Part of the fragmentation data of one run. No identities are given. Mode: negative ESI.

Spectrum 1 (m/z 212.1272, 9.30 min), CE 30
(92.049, 32) | (134.026, 6) | (136.042, 25) | (141.000, 31) | (146.096, 43) | (148.112, 100) | (156.011, 22) | (212.123, 9)

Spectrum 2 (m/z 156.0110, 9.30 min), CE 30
(78.972, 2) | (79.980, 4) | (92.049, 49) | (156.011, 100)

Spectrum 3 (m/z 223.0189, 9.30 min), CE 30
(99.005, 5) | (141.015, 100) | (141.051, 5)

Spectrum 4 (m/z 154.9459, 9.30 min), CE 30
(72.992, 13) | (73.028, 2) | (78.980, 1) | (96.880, 1) | (144.152, 1) | (154.946, 100)

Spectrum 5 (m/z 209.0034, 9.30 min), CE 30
(84.989, 6) | (127.000, 100) | (127.036, 4) | (141.015, 17) | (166.982, 4) | (191.055, 11)

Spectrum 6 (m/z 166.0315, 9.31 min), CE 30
(125.860, 86) | (148.021, 100)

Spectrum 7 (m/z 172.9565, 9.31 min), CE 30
(76.968, 2) | (154.946, 100) | (172.956, 20)

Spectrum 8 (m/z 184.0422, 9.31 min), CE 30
(76.968, 5) | (81.901, 1) | (94.979, 4) | (166.031, 9) | (182.027, 1) | (184.042, 100)

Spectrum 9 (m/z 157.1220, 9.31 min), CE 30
(75.007, 29) | (89.023, 9) | (93.052, 12) | (96.975, 2) | (98.938, 15) | (111.079, 2) | (113.096, 8) | (113.925, 84) | (114.933, 3) | (157.122, 100)

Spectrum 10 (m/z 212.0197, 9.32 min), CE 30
(92.049, 31) | (134.026, 5) | (136.042, 23) | (141.000, 33) | (146.096, 52) | (148.112, 100) | (156.011, 22)

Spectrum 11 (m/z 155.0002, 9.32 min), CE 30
(72.992, 100) | (73.028, 9) | (100.249, 8)

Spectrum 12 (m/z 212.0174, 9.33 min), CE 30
(92.049, 30) | (136.042, 30) | (141.000, 33) | (146.096, 49) | (148.112, 100) | (156.011, 26)

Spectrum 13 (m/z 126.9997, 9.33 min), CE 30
(76.199, 100) | (89.579, 75) | (89.887, 82) | (91.068, 70) | (106.662, 87)

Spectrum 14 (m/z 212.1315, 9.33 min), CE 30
(92.049, 30) | (134.027, 5) | (136.042, 25) | (141.000, 33) | (146.096, 44) | (148.112, 100) | (156.011, 24) | (212.134, 8)

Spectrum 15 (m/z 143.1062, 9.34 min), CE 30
(97.357, 17) | (124.901, 19) | (141.351, 19) | (143.106, 100)

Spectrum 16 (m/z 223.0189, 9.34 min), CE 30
(99.005, 5) | (141.015, 100) | (141.052, 4)

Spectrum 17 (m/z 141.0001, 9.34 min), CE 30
(87.297, 100) | (88.471, 87) | (126.248, 94)

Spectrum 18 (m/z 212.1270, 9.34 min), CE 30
(92.049, 32) | (134.027, 5) | (136.042, 22) | (141.000, 32) | (146.096, 45) | (148.112, 100) | (156.011, 22) | (212.123, 7)

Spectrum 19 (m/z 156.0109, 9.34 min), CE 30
(74.023, 1) | (78.972, 1) | (92.049, 43) | (108.039, 1) | (156.011, 100)

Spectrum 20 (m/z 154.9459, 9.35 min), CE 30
(72.992, 13) | (73.028, 2) | (103.111, 1) | (142.011, 1) | (154.946, 100)

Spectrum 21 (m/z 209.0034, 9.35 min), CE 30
(75.018, 2) | (76.968, 3) | (127.000, 100) | (138.822, 3) | (141.015, 20) | (166.982, 3) | (191.053, 3)

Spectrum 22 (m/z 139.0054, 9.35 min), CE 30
(96.480, 5) | (96.959, 100) | (139.005, 26)

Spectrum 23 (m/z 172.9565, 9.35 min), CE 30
(154.946, 100) | (172.957, 19)

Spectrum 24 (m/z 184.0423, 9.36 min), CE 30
(76.968, 6) | (94.979, 4) | (166.031, 11) | (182.027, 1) | (184.042, 100)

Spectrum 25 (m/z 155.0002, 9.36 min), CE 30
(72.992, 100) | (73.028, 13) | (83.207, 7)

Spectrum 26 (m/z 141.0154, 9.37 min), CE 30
(74.874, 100) | (102.111, 97)

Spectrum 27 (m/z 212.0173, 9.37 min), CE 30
(92.049, 31) | (134.027, 5) | (136.042, 22) | (141.000, 35) | (146.096, 49) | (148.112, 100) | (156.011, 20)

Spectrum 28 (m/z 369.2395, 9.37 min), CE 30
(138.955, 94) | (218.949, 100) | (243.120, 83) | (254.905, 92)

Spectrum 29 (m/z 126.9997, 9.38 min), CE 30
(118.527, 100)

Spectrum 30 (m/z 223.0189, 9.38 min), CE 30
(99.005, 6) | (141.015, 100) | (141.052, 4)

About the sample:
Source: Homo sapiens
Acquired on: Thermo Q Exactive Plus Orbitrap
Material: jejunum lumen supernatant
Time: time point 18
Method: CSH, negative mode
Sample: factor: Time point 18
Data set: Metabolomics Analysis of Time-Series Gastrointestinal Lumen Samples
